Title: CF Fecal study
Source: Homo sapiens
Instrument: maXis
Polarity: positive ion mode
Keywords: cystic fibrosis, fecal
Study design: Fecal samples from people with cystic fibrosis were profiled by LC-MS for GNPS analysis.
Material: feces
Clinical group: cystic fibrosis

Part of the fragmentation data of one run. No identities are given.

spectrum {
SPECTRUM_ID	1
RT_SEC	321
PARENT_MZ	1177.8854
Product m/z | Abundance
--- | ---
321.2577 | 4
339.2688 | 9
357.2791 | 100
358.2818 | 27
359.2833 | 3
375.2892 | 23
376.2917 | 3
749.5697 | 10
750.5682 | 3
767.5829 | 8
768.5826 | 6
785.5903 | 5
786.5970 | 4
}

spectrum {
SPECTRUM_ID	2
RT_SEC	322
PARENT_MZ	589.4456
Product m/z | Abundance
--- | ---
124.0764 | 3
180.1023 | 100
303.1706 | 87
343.1650 | 14
344.1724 | 6
357.2791 | 7
468.2491 | 22
}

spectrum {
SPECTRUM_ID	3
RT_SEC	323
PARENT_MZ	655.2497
Product m/z | Abundance
--- | ---
230.0237 | 11
242.0217 | 26
244.0217 | 10
335.0753 | 9
353.0881 | 60
354.0935 | 15
355.0873 | 43
357.0767 | 8
365.0845 | 24
367.0853 | 9
371.0950 | 28
405.0767 | 8
407.0935 | 20
409.0979 | 11
530.1646 | 29
531.1698 | 8
532.1639 | 17
655.2472 | 100
}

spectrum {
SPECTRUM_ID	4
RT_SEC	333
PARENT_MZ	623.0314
Product m/z | Abundance
--- | ---
177.1095 | 15
232.9203 | 15
269.9307 | 20
292.9237 | 20
309.9514 | 17
331.9539 | 24
349.9644 | 19
351.9594 | 26
393.9709 | 55
413.9761 | 40
455.9863 | 29
457.9785 | 20
475.9941 | 42
477.9921 | 37
540.0038 | 96
541.0078 | 16
558.0180 | 35
623.0331 | 100
}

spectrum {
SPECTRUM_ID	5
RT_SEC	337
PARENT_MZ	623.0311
Product m/z | Abundance
--- | ---
186.9587 | 14
267.9403 | 12
274.9336 | 17
290.9258 | 11
291.9397 | 16
329.9605 | 18
331.9542 | 24
333.9481 | 12
351.9559 | 18
393.9737 | 42
415.9738 | 12
455.9871 | 36
475.9948 | 24
477.9862 | 29
540.0026 | 58
541.0099 | 19
558.0195 | 24
623.0313 | 100
}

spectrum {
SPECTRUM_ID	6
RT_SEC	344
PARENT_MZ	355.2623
Product m/z | Abundance
--- | ---
105.0739 | 36
109.1008 | 52
129.0793 | 32
141.0163 | 31
159.1227 | 32
197.1926 | 44
247.1757 | 38
299.2183 | 63
355.2579 | 100
}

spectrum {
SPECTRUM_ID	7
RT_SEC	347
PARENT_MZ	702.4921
Product m/z | Abundance
--- | ---
109.1017 | 5
119.0840 | 7
240.2671 | 5
252.2641 | 4
270.2785 | 47
270.3231 | 6
288.2902 | 100
289.2915 | 21
290.2957 | 5
313.3200 | 5
362.2652 | 8
415.2138 | 9
437.1949 | 6
537.2944 | 5
602.0179 | 4
699.3674 | 7
700.3529 | 6
702.4946 | 12
}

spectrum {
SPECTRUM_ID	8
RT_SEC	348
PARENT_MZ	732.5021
Product m/z | Abundance
--- | ---
177.1103 | 8
270.2776 | 5
280.2659 | 11
282.2810 | 12
283.2883 | 4
298.2742 | 7
300.2885 | 15
301.2897 | 10
313.3227 | 9
314.3202 | 5
315.3294 | 4
318.3005 | 100
319.3048 | 31
320.3038 | 12
437.1903 | 4
}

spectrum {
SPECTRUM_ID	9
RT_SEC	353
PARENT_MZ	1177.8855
Product m/z | Abundance
--- | ---
195.1384 | 4
243.2106 | 4
339.2685 | 16
357.2820 | 100
357.9017 | 8
358.2842 | 77
359.2858 | 13
375.2899 | 39
376.2933 | 8
393.3001 | 8
749.5714 | 7
750.5739 | 4
767.5812 | 9
768.5849 | 4
785.5952 | 70
786.5986 | 61
787.6000 | 28
788.6025 | 4
}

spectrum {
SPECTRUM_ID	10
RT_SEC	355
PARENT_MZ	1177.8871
Product m/z | Abundance
--- | ---
215.1801 | 4
275.2010 | 4
339.2688 | 18
340.2717 | 4
357.2811 | 100
357.9025 | 9
358.2848 | 74
359.2855 | 16
375.2901 | 41
376.2926 | 9
393.3003 | 9
749.5703 | 11
750.5737 | 4
767.5806 | 7
785.5949 | 69
786.5979 | 63
787.5992 | 27
788.6011 | 4
}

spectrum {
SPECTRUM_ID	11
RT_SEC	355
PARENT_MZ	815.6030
Product m/z | Abundance
--- | ---
227.1428 | 3
259.1693 | 3
319.2411 | 4
337.2523 | 9
357.2776 | 9
369.2798 | 100
370.2827 | 28
387.2908 | 72
388.2925 | 20
389.2941 | 3
405.3003 | 25
406.3033 | 4
423.3102 | 11
815.5995 | 4
}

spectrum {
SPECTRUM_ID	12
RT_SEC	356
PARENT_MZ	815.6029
Product m/z | Abundance
--- | ---
213.1631 | 4
227.1424 | 3
259.1689 | 4
319.2422 | 4
337.2528 | 12
338.2555 | 3
357.2777 | 13
358.2826 | 3
369.2794 | 100
370.2821 | 26
371.2855 | 3
387.2898 | 80
388.2923 | 18
405.2999 | 19
406.3031 | 5
423.3094 | 11
424.3116 | 4
815.6027 | 4
}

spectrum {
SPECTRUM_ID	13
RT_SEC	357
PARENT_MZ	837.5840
Product m/z | Abundance
--- | ---
339.2614 | 6
357.2781 | 28
358.2784 | 10
369.2787 | 14
370.2809 | 9
383.3289 | 19
387.2908 | 8
388.2916 | 10
415.2824 | 11
417.1794 | 6
419.1913 | 7
421.1849 | 6
438.2069 | 7
440.3354 | 9
441.3378 | 8
445.2926 | 100
446.2930 | 31
459.3503 | 7
}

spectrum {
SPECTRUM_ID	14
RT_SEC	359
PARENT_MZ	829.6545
Product m/z | Abundance
--- | ---
161.1347 | 16
215.1803 | 18
255.2068 | 10
339.2645 | 11
357.2786 | 100
358.2817 | 24
365.3209 | 15
375.2898 | 24
383.3296 | 50
384.3365 | 9
393.2980 | 10
401.3405 | 85
402.3417 | 34
419.3524 | 34
420.3555 | 13
437.3611 | 42
438.3651 | 13
440.3314 | 10
}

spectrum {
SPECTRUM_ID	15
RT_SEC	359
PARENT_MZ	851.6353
Product m/z | Abundance
--- | ---
357.2780 | 14
415.2822 | 29
416.2899 | 19
419.1945 | 17
420.1955 | 12
421.1890 | 19
422.1945 | 15
437.2109 | 12
455.2223 | 32
456.2256 | 15
457.2168 | 40
458.2202 | 15
459.2886 | 12
459.3447 | 100
460.3451 | 21
461.3422 | 12
848.5076 | 11
849.5084 | 13
}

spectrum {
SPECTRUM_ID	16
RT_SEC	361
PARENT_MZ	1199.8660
Product m/z | Abundance
--- | ---
415.2833 | 100
416.2861 | 27
417.2869 | 4
433.2915 | 6
807.5745 | 41
808.5770 | 22
809.5787 | 5
}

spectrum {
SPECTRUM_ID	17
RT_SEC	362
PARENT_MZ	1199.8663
Product m/z | Abundance
--- | ---
415.2834 | 100
416.2855 | 23
417.2883 | 3
433.2918 | 6
807.5746 | 42
808.5773 | 18
809.5788 | 7
}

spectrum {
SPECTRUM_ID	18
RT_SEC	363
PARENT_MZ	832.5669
Product m/z | Abundance
--- | ---
299.2578 | 32
300.2598 | 8
357.2783 | 41
358.2813 | 17
367.2984 | 13
368.3034 | 11
375.2873 | 13
383.3296 | 35
384.3333 | 11
385.3069 | 12
401.3378 | 22
402.3418 | 11
437.2901 | 7
438.3585 | 16
439.3595 | 7
440.2761 | 100
441.2785 | 19
443.3116 | 22
}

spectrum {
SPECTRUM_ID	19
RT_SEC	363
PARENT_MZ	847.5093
Product m/z | Abundance
--- | ---
311.2559 | 61
312.2605 | 16
357.2772 | 28
410.3220 | 11
415.2818 | 23
419.1919 | 28
434.2611 | 11
437.2099 | 10
439.2072 | 19
452.2760 | 100
453.2798 | 32
454.2796 | 14
455.2203 | 67
456.2231 | 11
457.2177 | 21
459.3430 | 11
473.2270 | 11
847.5068 | 16
}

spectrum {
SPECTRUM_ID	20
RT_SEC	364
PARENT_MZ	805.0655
Product m/z | Abundance
--- | ---
230.1085 | 3
355.2622 | 3
357.2798 | 8
410.3214 | 4
411.3290 | 8
413.2669 | 10
414.2708 | 3
415.2809 | 100
416.2840 | 18
433.2885 | 12
434.2944 | 4
785.5919 | 4
}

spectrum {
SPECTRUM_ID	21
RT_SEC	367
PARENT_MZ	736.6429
Product m/z | Abundance
--- | ---
252.2674 | 5
282.2792 | 97
283.2823 | 15
284.2834 | 4
300.2899 | 100
301.2917 | 18
}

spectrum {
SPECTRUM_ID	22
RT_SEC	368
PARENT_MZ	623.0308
Product m/z | Abundance
--- | ---
245.9362 | 17
289.9445 | 30
291.9394 | 17
331.9558 | 26
333.9527 | 17
349.9658 | 17
351.9564 | 22
373.9678 | 16
393.9705 | 45
413.9766 | 29
414.9632 | 18
415.9712 | 17
455.9823 | 22
475.9945 | 47
477.9895 | 72
540.0051 | 94
558.0128 | 41
623.0311 | 100
}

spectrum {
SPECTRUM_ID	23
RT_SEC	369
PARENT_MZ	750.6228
Product m/z | Abundance
--- | ---
252.2687 | 10
253.2715 | 3
264.2681 | 4
282.2791 | 92
283.2825 | 23
284.2845 | 3
300.2897 | 100
301.2928 | 18
750.6240 | 5
}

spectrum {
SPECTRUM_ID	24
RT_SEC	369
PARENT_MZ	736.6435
Product m/z | Abundance
--- | ---
252.2678 | 7
264.2658 | 5
282.2791 | 92
283.2835 | 24
284.2837 | 11
300.2889 | 100
300.3380 | 7
301.2946 | 17
302.3081 | 7
364.2725 | 7
397.3063 | 6
}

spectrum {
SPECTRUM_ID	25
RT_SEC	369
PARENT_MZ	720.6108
Product m/z | Abundance
--- | ---
145.0978 | 8
147.0643 | 6
157.0989 | 20
252.2718 | 10
253.1958 | 23
264.2664 | 8
282.2789 | 100
283.2393 | 7
283.2813 | 32
295.1382 | 6
300.2893 | 71
301.2912 | 19
351.2477 | 7
379.2985 | 6
397.3084 | 15
480.2683 | 9
720.6165 | 8
}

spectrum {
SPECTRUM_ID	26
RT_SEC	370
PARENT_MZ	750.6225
Product m/z | Abundance
--- | ---
211.2045 | 5
252.2685 | 8
264.2679 | 3
282.2786 | 100
283.2834 | 19
300.2896 | 90
301.2924 | 17
302.2930 | 3
397.3116 | 4
750.6183 | 4
}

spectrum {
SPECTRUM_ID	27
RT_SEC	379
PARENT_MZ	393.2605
Product m/z | Abundance
--- | ---
110.0702 | 12
156.0766 | 12
158.0825 | 2
263.2365 | 3
306.2774 | 5
348.2965 | 3
361.2141 | 5
376.2933 | 3
391.1850 | 3
393.2612 | 100
}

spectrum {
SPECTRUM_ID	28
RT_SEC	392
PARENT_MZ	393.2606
Product m/z | Abundance
--- | ---
135.1160 | 4
144.1002 | 7
355.2669 | 6
391.2416 | 18
391.3299 | 4
393.2597 | 100
}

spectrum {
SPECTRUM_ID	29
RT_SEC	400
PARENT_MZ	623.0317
Product m/z | Abundance
--- | ---
146.0962 | 12
211.0347 | 12
269.9412 | 14
274.9293 | 16
292.9222 | 14
309.9464 | 14
331.9536 | 30
351.9547 | 25
393.9672 | 29
413.9730 | 26
415.9704 | 22
455.9868 | 34
475.9959 | 26
477.9887 | 35
540.0035 | 69
558.0162 | 32
559.0198 | 12
623.0325 | 100
}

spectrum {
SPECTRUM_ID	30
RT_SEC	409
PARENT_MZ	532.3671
Product m/z | Abundance
--- | ---
137.1302 | 2
155.0807 | 4
156.0454 | 4
201.0686 | 43
202.0699 | 2
213.1181 | 4
226.1313 | 4
260.1166 | 9
530.2662 | 2
532.3668 | 100
}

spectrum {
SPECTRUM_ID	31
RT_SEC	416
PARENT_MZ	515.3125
Product m/z | Abundance
--- | ---
104.1061 | 39
146.9787 | 50
184.0729 | 21
313.2756 | 47
350.7598 | 16
415.2198 | 14
459.2466 | 100
460.2422 | 17
512.3522 | 10
513.3076 | 25
513.4382 | 12
515.3152 | 26
}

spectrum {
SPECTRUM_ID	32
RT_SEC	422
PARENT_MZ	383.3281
Product m/z | Abundance
--- | ---
95.0899 | 42
128.0616 | 38
133.0983 | 45
147.1165 | 65
157.1016 | 36
159.1156 | 36
215.1850 | 49
327.2508 | 100
339.2740 | 44
365.3182 | 94
366.3195 | 46
}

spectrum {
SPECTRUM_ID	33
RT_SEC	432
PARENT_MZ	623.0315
Product m/z | Abundance
--- | ---
165.0890 | 21
248.9749 | 16
269.9331 | 18
290.9290 | 22
291.9362 | 18
331.9519 | 18
333.9433 | 30
351.9601 | 21
373.9646 | 20
393.9704 | 38
413.9766 | 45
455.9874 | 25
475.9909 | 39
477.9841 | 28
540.0052 | 77
541.0098 | 19
558.0129 | 42
623.0294 | 100
}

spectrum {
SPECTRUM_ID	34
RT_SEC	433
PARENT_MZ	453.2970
Product m/z | Abundance
--- | ---
334.3021 | 3
453.2981 | 100
}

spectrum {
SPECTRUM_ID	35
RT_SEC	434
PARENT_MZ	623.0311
Product m/z | Abundance
--- | ---
165.0902 | 13
207.9785 | 13
245.9369 | 16
274.9332 | 13
289.9424 | 20
331.9530 | 20
352.9401 | 14
393.9661 | 27
413.9764 | 15
415.9709 | 28
455.9858 | 36
457.9814 | 16
475.9930 | 27
477.9891 | 38
478.9883 | 14
540.0047 | 60
558.0176 | 16
623.0296 | 100
}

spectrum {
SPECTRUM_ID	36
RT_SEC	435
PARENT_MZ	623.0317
Product m/z | Abundance
--- | ---
247.9314 | 24
269.9391 | 32
289.9464 | 22
290.0063 | 21
331.9504 | 30
351.2505 | 17
351.9590 | 18
353.9547 | 23
393.9685 | 45
413.9721 | 22
415.9738 | 26
455.9901 | 34
457.9774 | 22
475.9969 | 37
477.9868 | 41
540.0058 | 78
558.0174 | 45
623.0318 | 100
}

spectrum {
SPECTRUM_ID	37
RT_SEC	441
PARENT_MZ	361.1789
Product m/z | Abundance
--- | ---
149.0027 | 3
159.0218 | 7
163.0175 | 6
173.0398 | 4
187.0528 | 4
199.0515 | 7
201.0704 | 6
215.0830 | 4
241.0987 | 4
297.1633 | 45
298.1665 | 9
299.1630 | 14
315.1564 | 4
325.1599 | 13
327.1594 | 4
343.1661 | 19
345.1641 | 4
361.1799 | 100
}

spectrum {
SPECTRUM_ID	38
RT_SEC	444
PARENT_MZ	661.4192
Product m/z | Abundance
--- | ---
279.2324 | 11
341.1433 | 4
343.1609 | 47
344.1635 | 12
344.2545 | 3
345.1565 | 28
346.1599 | 7
347.1570 | 16
361.1719 | 100
362.1734 | 14
363.1690 | 46
364.1713 | 13
365.1673 | 31
366.1690 | 4
659.4168 | 4
}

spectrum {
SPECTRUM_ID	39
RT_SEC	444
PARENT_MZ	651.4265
Product m/z | Abundance
--- | ---
229.0708 | 5
238.0591 | 5
255.0653 | 4
333.1539 | 14
334.1690 | 7
335.1671 | 72
336.1706 | 14
350.2469 | 4
351.1779 | 7
351.2497 | 24
352.1826 | 4
352.2539 | 5
353.1773 | 100
353.2573 | 6
354.1788 | 30
355.1795 | 14
356.1776 | 4
651.4243 | 12
}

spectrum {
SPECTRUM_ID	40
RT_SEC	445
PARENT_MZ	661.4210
Product m/z | Abundance
--- | ---
135.1173 | 7
149.1306 | 7
229.1536 | 57
230.1559 | 16
279.2306 | 17
327.1588 | 7
343.1599 | 62
344.1642 | 10
344.2572 | 96
345.1588 | 42
346.1583 | 19
347.1558 | 21
361.1702 | 100
362.1735 | 33
363.1681 | 88
364.1694 | 24
365.1646 | 42
366.1692 | 8
}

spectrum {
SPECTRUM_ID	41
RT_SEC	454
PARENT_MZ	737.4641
Product m/z | Abundance
--- | ---
343.1672 | 5
345.1537 | 6
357.2821 | 11
361.1766 | 7
399.3211 | 5
679.4545 | 4
733.5123 | 12
734.4988 | 6
734.5364 | 7
737.4640 | 100
}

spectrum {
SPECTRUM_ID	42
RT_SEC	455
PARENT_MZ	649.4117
Product m/z | Abundance
--- | ---
187.0775 | 2
188.0839 | 4
451.3580 | 4
591.4027 | 10
592.4146 | 6
629.4403 | 2
645.4492 | 3
646.4660 | 2
649.4129 | 100
}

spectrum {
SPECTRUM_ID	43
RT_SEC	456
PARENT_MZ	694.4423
Product m/z | Abundance
--- | ---
180.0982 | 17
303.1689 | 19
325.0779 | 17
353.0574 | 13
353.0872 | 20
355.0634 | 24
367.0872 | 18
529.1469 | 22
531.1416 | 19
532.1418 | 28
635.4321 | 16
653.2325 | 64
654.2326 | 23
655.2268 | 55
656.2327 | 18
657.2298 | 32
658.2259 | 18
694.4392 | 100
}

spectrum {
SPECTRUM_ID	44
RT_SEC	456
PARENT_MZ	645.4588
Product m/z | Abundance
--- | ---
103.0371 | 100
133.0847 | 25
177.1119 | 20
187.0748 | 33
221.1385 | 35
243.2334 | 28
279.1462 | 25
287.2593 | 24
349.2372 | 24
361.1800 | 32
451.3614 | 24
591.4031 | 54
627.4295 | 62
628.4322 | 44
645.4586 | 98
}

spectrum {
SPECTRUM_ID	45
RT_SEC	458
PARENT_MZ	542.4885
Product m/z | Abundance
--- | ---
180.0958 | 9
182.1523 | 17
200.1647 | 95
201.1656 | 23
253.1367 | 12
254.1334 | 10
271.2397 | 6
326.3085 | 21
400.3915 | 5
403.1822 | 7
542.4865 | 100
}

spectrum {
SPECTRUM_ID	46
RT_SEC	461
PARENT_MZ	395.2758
Product m/z | Abundance
--- | ---
359.1644 | 11
393.2935 | 8
393.3832 | 22
395.2762 | 100
}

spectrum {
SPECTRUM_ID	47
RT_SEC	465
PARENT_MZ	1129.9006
Product m/z | Abundance
--- | ---
149.1327 | 4
163.1479 | 4
177.1644 | 4
195.1377 | 4
209.1535 | 4
249.1849 | 3
263.2003 | 4
323.2730 | 5
341.2835 | 12
342.2857 | 3
359.2950 | 100
360.2984 | 23
361.3005 | 3
735.5908 | 6
736.5955 | 4
753.6025 | 35
754.6055 | 20
755.6083 | 5
}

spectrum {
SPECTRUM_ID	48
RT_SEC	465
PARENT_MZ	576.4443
Product m/z | Abundance
--- | ---
149.0233 | 16
149.1326 | 5
181.1186 | 3
195.1399 | 5
201.1832 | 4
205.0863 | 9
279.1581 | 12
280.1633 | 4
301.1413 | 100
302.1463 | 8
323.2716 | 3
341.2822 | 6
359.2945 | 23
360.2968 | 8
399.2844 | 9
400.2862 | 4
}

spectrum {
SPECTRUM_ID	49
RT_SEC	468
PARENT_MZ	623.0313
Product m/z | Abundance
--- | ---
245.9300 | 13
247.9314 | 18
287.9444 | 12
289.9401 | 13
331.9567 | 20
333.9461 | 11
393.9709 | 29
413.9810 | 23
415.9670 | 16
455.9843 | 30
457.9786 | 17
475.9962 | 30
476.9928 | 14
477.9926 | 34
540.0046 | 62
541.0086 | 16
558.0132 | 49
623.0289 | 100
}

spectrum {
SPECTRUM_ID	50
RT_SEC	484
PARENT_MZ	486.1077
Product m/z | Abundance
--- | ---
144.0811 | 7
146.0586 | 22
159.0924 | 16
160.0946 | 7
188.0705 | 100
205.0972 | 50
324.1768 | 7
325.1792 | 8
368.1993 | 19
369.2086 | 10
370.1994 | 15
386.2104 | 35
388.2087 | 11
423.3347 | 7
469.3417 | 71
470.3454 | 11
484.1083 | 17
486.1068 | 18
}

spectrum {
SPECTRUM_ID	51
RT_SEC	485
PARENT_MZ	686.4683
Product m/z | Abundance
--- | ---
130.0501 | 38
131.0530 | 9
137.1307 | 9
148.0603 | 66
149.1295 | 7
239.2333 | 10
306.2731 | 7
322.2758 | 14
323.2757 | 15
324.2934 | 9
363.2459 | 14
385.2961 | 7
386.2044 | 75
386.2912 | 100
387.2890 | 44
388.2003 | 24
388.2985 | 9
686.4687 | 35
}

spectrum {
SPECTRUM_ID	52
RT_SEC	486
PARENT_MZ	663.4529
Product m/z | Abundance
--- | ---
245.2246 | 9
263.2374 | 6
279.2316 | 4
327.1680 | 5
343.1608 | 23
344.1645 | 5
345.1763 | 90
346.1794 | 20
347.1734 | 44
348.1755 | 12
349.1727 | 6
363.1869 | 24
364.1909 | 4
365.1849 | 9
367.1829 | 5
381.1993 | 5
645.4413 | 7
663.4532 | 100
}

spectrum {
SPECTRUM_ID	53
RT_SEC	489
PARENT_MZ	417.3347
Product m/z | Abundance
--- | ---
137.0598 | 100
137.0926 | 14
138.0614 | 15
165.0907 | 59
166.0939 | 17
175.1107 | 14
177.0910 | 17
191.1075 | 16
199.0545 | 12
203.1077 | 18
207.0983 | 18
295.1472 | 23
297.1449 | 25
325.1338 | 15
344.2546 | 13
399.2889 | 42
415.1886 | 56
417.3327 | 89
}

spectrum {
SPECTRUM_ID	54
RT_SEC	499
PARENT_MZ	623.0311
Product m/z | Abundance
--- | ---
151.0753 | 38
269.9380 | 29
331.9535 | 33
351.9570 | 26
352.9416 | 14
371.9637 | 14
393.9696 | 39
413.9760 | 15
415.9726 | 28
433.3657 | 23
455.9872 | 26
457.9920 | 14
475.9904 | 24
477.9892 | 31
478.9703 | 18
540.0054 | 66
558.0164 | 38
623.0283 | 100
}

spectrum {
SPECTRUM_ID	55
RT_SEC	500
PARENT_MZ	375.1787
Product m/z | Abundance
--- | ---
163.9865 | 4
173.0385 | 5
187.0510 | 4
191.0125 | 5
205.0303 | 5
213.0697 | 4
241.0953 | 3
259.0749 | 5
293.1299 | 4
295.1502 | 7
296.1471 | 3
297.1451 | 6
301.1199 | 4
355.1690 | 18
356.1725 | 6
357.1709 | 8
373.1812 | 100
375.1777 | 52
}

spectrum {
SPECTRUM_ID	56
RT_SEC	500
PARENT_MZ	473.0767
Product m/z | Abundance
--- | ---
158.0627 | 11
205.0314 | 10
295.1487 | 29
297.1471 | 16
299.1775 | 11
301.1227 | 20
303.1196 | 10
323.1442 | 13
355.1674 | 91
356.1738 | 16
357.1699 | 48
373.1802 | 81
374.1837 | 11
375.1778 | 24
376.1832 | 12
435.1033 | 11
471.0791 | 60
473.0755 | 100
}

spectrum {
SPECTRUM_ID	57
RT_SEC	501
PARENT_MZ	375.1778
Product m/z | Abundance
--- | ---
173.0391 | 9
177.0012 | 5
186.0456 | 4
187.0570 | 5
199.0518 | 5
204.0185 | 5
205.0275 | 4
215.0720 | 6
259.0767 | 4
263.2352 | 5
295.1458 | 11
297.1461 | 6
353.1497 | 5
355.1683 | 18
356.1737 | 4
357.1703 | 9
373.1799 | 100
375.1778 | 55
}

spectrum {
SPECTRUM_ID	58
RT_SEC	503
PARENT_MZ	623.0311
Product m/z | Abundance
--- | ---
125.9920 | 14
290.9265 | 15
321.2402 | 70
322.2459 | 32
331.9535 | 30
333.9558 | 20
351.9605 | 24
371.9661 | 16
373.9619 | 14
393.9714 | 33
413.9763 | 42
415.9725 | 27
455.9847 | 19
476.0005 | 45
477.9925 | 65
540.0053 | 60
558.0140 | 27
623.0334 | 100
}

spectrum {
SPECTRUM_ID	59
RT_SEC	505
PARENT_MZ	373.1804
Product m/z | Abundance
--- | ---
149.9669 | 6
153.9635 | 6
173.0403 | 8
178.0074 | 7
187.0543 | 7
191.0137 | 7
192.0162 | 7
199.0535 | 9
205.0283 | 9
213.0695 | 6
245.0658 | 6
288.1066 | 6
295.1425 | 6
303.1020 | 15
355.1716 | 17
356.1698 | 10
357.1664 | 9
373.1814 | 100
}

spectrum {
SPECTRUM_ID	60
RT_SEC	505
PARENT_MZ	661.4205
Product m/z | Abundance
--- | ---
281.0715 | 7
343.1609 | 17
345.1567 | 12
346.1581 | 9
347.1557 | 6
361.1726 | 32
362.1742 | 10
363.1685 | 20
364.1702 | 9
365.1672 | 11
379.1826 | 100
380.1836 | 19
381.1788 | 51
382.1826 | 15
383.1797 | 29
384.1818 | 6
659.4225 | 75
661.4197 | 57
}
